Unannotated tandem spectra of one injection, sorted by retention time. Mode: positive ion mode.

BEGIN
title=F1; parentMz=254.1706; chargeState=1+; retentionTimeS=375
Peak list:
* 84.960, 30
* 120.082, 13
* 136.073, 100
* 136.929, 19
* 141.087, 12
* 177.967, 10
* 194.081, 13
* 200.881, 12
* 203.917, 10
* 204.888, 19
* 208.929, 13
* 215.974, 11
* 217.971, 15
* 218.970, 19
END

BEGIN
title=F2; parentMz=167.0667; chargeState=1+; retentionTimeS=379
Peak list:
* 57.933, 18
* 84.960, 100
* 88.952, 52
* 98.985, 12
* 102.932, 12
* 104.948, 12
* 105.009, 32
* 106.970, 20
* 120.953, 69
* 135.019, 24
* 137.036, 21
* 138.962, 21
* 148.954, 16
* 149.020, 34
END

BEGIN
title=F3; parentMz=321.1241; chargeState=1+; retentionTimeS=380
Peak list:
* 145.018, 19
* 184.171, 10
* 189.043, 22
* 215.056, 14
* 220.879, 9
* 233.067, 96
* 242.911, 11
* 252.904, 12
* 259.087, 15
* 267.803, 11
* 277.094, 88
* 302.917, 14
* 303.141, 30
* 321.126, 100
END

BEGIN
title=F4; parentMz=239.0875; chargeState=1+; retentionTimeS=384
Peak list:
* 84.957, 100
* 130.940, 23
* 143.041, 81
* 160.937, 40
* 162.891, 33
* 166.889, 28
* 174.934, 74
* 177.037, 38
* 177.902, 30
* 179.064, 82
* 185.906, 18
* 186.846, 19
* 188.999, 26
* 192.936, 36
END

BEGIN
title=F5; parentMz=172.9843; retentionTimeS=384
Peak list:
* 111.048, 7
* 120.995, 5
* 134.918, 9
* 140.953, 6
* 140.976, 7
* 141.002, 14
* 147.973, 6
* 154.942, 15
* 154.974, 34
* 154.999, 5
* 155.069, 12
* 156.946, 15
* 163.955, 9
* 172.984, 100
END

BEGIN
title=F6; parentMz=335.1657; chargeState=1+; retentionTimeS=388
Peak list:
* 86.094, 4
* 123.079, 3
* 154.084, 11
* 191.012, 4
* 210.079, 9
* 222.047, 4
* 233.069, 10
* 238.843, 7
* 267.835, 6
* 267.955, 6
* 284.888, 13
* 302.870, 4
* 303.141, 100
* 335.166, 80
END

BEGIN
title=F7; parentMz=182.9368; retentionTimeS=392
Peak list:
* 102.959, 8
* 123.082, 6
* 133.026, 12
* 136.931, 100
* 137.092, 4
* 147.015, 10
* 148.951, 33
* 150.937, 6
* 150.966, 10
* 151.000, 17
* 151.034, 65
* 164.916, 8
* 165.049, 14
* 182.938, 44
END

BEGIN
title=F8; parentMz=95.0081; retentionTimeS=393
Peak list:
* 64.995, 5
* 76.996, 17
* 77.027, 1
* 88.951, 2
* 92.992, 8
* 95.009, 100
END

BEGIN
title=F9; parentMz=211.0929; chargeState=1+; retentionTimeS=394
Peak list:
* 67.053, 29
* 80.947, 50
* 84.961, 100
* 88.949, 25
* 111.962, 33
* 134.941, 29
* 146.959, 46
* 148.958, 24
* 149.079, 31
* 153.047, 36
* 155.903, 34
* 165.074, 28
* 170.897, 26
* 178.954, 53
END

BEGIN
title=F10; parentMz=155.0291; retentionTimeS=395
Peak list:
* 95.006, 8
* 98.894, 3
* 119.954, 4
* 122.929, 27
* 122.968, 4
* 123.003, 100
* 131.950, 4
* 135.935, 3
* 136.931, 5
* 136.982, 4
* 137.006, 9
* 138.987, 3
* 140.959, 4
* 155.029, 47
END

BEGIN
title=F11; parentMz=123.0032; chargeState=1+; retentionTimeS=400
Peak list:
* 58.953, 100
* 60.985, 5
* 62.982, 11
* 63.000, 10
* 75.002, 28
* 76.996, 17
* 82.960, 4
* 84.956, 4
* 88.953, 7
* 90.903, 69
* 90.979, 55
* 92.992, 9
* 95.005, 8
* 104.957, 7
END

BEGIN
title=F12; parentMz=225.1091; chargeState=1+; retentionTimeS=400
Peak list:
* 84.959, 42
* 120.964, 18
* 136.932, 10
* 150.913, 11
* 156.952, 11
* 160.934, 18
* 165.939, 23
* 174.965, 16
* 178.906, 15
* 178.950, 20
* 192.939, 55
* 195.896, 12
* 196.915, 13
* 225.108, 100
END

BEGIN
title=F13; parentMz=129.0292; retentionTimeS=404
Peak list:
* 56.940, 1
* 69.064, 1
* 72.934, 3
* 84.958, 9
* 97.005, 12
* 100.931, 36
* 101.057, 2
* 101.934, 2
* 109.025, 18
* 120.049, 5
* 129.029, 100
END

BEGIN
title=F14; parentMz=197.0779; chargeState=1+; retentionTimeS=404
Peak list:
* 84.961, 38
* 132.903, 57
* 134.960, 34
* 136.930, 46
* 146.957, 49
* 148.947, 47
* 150.901, 20
* 160.950, 37
* 161.014, 39
* 164.944, 94
* 165.030, 20
* 178.952, 49
* 178.970, 46
* 197.077, 100
END

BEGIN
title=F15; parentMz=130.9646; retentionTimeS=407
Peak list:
* 84.959, 100
* 86.950, 4
* 86.972, 13
* 94.971, 4
* 116.988, 6
* 130.963, 43
END

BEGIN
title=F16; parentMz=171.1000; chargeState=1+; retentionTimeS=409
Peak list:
* 56.963, 20
* 74.930, 64
* 79.939, 21
* 82.979, 19
* 90.994, 29
* 100.990, 20
* 108.939, 19
* 113.959, 19
* 116.931, 33
* 121.003, 99
* 122.968, 100
* 133.023, 34
* 135.021, 22
* 152.978, 31
END

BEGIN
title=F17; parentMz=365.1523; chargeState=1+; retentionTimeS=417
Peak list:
* 145.013, 4
* 189.041, 10
* 215.060, 10
* 216.062, 4
* 233.068, 24
* 259.081, 11
* 277.093, 20
* 277.837, 7
* 282.857, 3
* 285.933, 5
* 319.097, 4
* 321.122, 22
* 347.167, 9
* 365.157, 100
END

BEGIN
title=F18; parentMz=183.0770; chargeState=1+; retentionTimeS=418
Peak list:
* 84.959, 15
* 94.996, 9
* 100.952, 11
* 100.990, 20
* 103.014, 13
* 117.037, 28
* 133.024, 21
* 136.930, 12
* 139.052, 87
* 141.920, 11
* 145.017, 53
* 161.064, 100
* 164.968, 12
* 183.077, 98
END

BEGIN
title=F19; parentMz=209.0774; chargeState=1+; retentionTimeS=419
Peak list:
* 72.935, 18
* 82.946, 35
* 84.959, 45
* 93.017, 30
* 102.969, 18
* 107.050, 11
* 130.951, 10
* 149.007, 7
* 173.910, 19
* 176.959, 8
* 190.967, 10
* 191.031, 31
* 192.889, 9
* 209.079, 100
END

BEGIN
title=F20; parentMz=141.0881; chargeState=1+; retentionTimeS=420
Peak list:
* 76.927, 100
* 76.998, 22
* 79.014, 31
* 80.944, 18
* 90.977, 53
* 92.950, 22
* 94.966, 28
* 95.007, 28
* 100.988, 19
* 108.971, 23
* 109.023, 52
* 115.962, 39
* 123.002, 25
* 134.942, 20
END

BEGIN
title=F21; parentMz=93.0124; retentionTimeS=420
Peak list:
* 56.966, 7
* 60.949, 9
* 62.989, 2
* 74.929, 2
* 75.001, 18
* 83.960, 9
* 84.959, 11
* 90.995, 4
* 93.012, 100
END

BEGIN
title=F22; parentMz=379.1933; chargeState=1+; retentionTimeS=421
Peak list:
* 189.042, 5
* 200.846, 5
* 203.055, 5
* 221.862, 6
* 275.079, 4
* 277.095, 34
* 300.785, 5
* 308.833, 5
* 310.873, 5
* 315.065, 9
* 329.864, 5
* 342.918, 6
* 347.168, 89
* 379.190, 100
END

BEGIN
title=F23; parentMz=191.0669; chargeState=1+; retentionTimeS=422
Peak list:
* 73.012, 59
* 74.928, 23
* 84.959, 100
* 85.009, 36
* 112.989, 32
* 123.910, 41
* 124.933, 42
* 124.955, 31
* 124.991, 28
* 143.925, 24
* 173.040, 25
* 173.059, 26
* 173.916, 41
* 191.066, 24
END

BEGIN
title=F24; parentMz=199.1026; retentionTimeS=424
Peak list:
* 120.956, 3
* 132.903, 8
* 139.034, 5
* 149.024, 8
* 153.928, 3
* 163.027, 3
* 166.938, 4
* 166.958, 29
* 167.043, 6
* 170.939, 5
* 180.954, 4
* 180.971, 8
* 183.897, 9
* 199.101, 100
END

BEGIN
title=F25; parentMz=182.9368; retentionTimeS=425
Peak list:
* 82.979, 18
* 95.085, 15
* 100.992, 6
* 132.886, 5
* 134.920, 4
* 136.927, 48
* 150.967, 17
* 150.999, 19
* 151.031, 31
* 154.972, 12
* 164.967, 7
* 165.052, 58
* 167.001, 26
* 182.934, 100
END

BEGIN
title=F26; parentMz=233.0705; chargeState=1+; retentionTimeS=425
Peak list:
* 70.979, 82
* 84.961, 16
* 87.077, 14
* 96.983, 24
* 115.005, 19
* 125.027, 30
* 129.022, 100
* 136.074, 11
* 136.930, 59
* 140.987, 13
* 143.036, 15
* 155.036, 15
* 187.063, 57
* 233.069, 56
END

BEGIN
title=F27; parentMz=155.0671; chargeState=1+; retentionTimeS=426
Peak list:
* 66.019, 6
* 75.001, 12
* 84.960, 18
* 90.903, 9
* 91.948, 10
* 92.992, 7
* 95.008, 100
* 106.953, 14
* 106.994, 11
* 111.077, 6
* 118.920, 12
* 122.928, 5
* 122.946, 7
* 123.003, 19
END

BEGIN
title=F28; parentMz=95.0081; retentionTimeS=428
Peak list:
* 62.946, 10
* 75.000, 8
* 76.997, 8
* 92.990, 20
* 95.008, 100
END

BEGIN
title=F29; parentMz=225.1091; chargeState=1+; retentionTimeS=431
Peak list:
* 84.960, 100
* 98.095, 14
* 114.971, 23
* 135.030, 14
* 156.952, 46
* 160.938, 10
* 160.973, 11
* 176.990, 23
* 179.071, 12
* 189.011, 26
* 192.940, 22
* 193.053, 11
* 196.909, 27
* 225.109, 29
END

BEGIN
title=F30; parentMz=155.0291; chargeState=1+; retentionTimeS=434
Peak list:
* 60.985, 7
* 64.998, 10
* 75.004, 7
* 76.998, 13
* 84.960, 7
* 90.903, 26
* 90.977, 6
* 92.992, 16
* 95.008, 100
* 118.936, 6
* 122.929, 14
* 123.005, 18
* 124.959, 10
* 136.930, 8
END

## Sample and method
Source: Mus musculus
Acquired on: 6545 Q-TOF LC/MS
Study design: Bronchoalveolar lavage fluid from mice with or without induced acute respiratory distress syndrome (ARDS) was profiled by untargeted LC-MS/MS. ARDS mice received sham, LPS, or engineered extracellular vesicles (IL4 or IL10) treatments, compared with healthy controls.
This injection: treatment: ARDS, LPS; latitude and longitude as deposited: 40.00 N, 83.02 W; material: bronchoalveolar lavage fluid; health: ARDS; extract: chloroform-methanol-water (1:3:1)
Project: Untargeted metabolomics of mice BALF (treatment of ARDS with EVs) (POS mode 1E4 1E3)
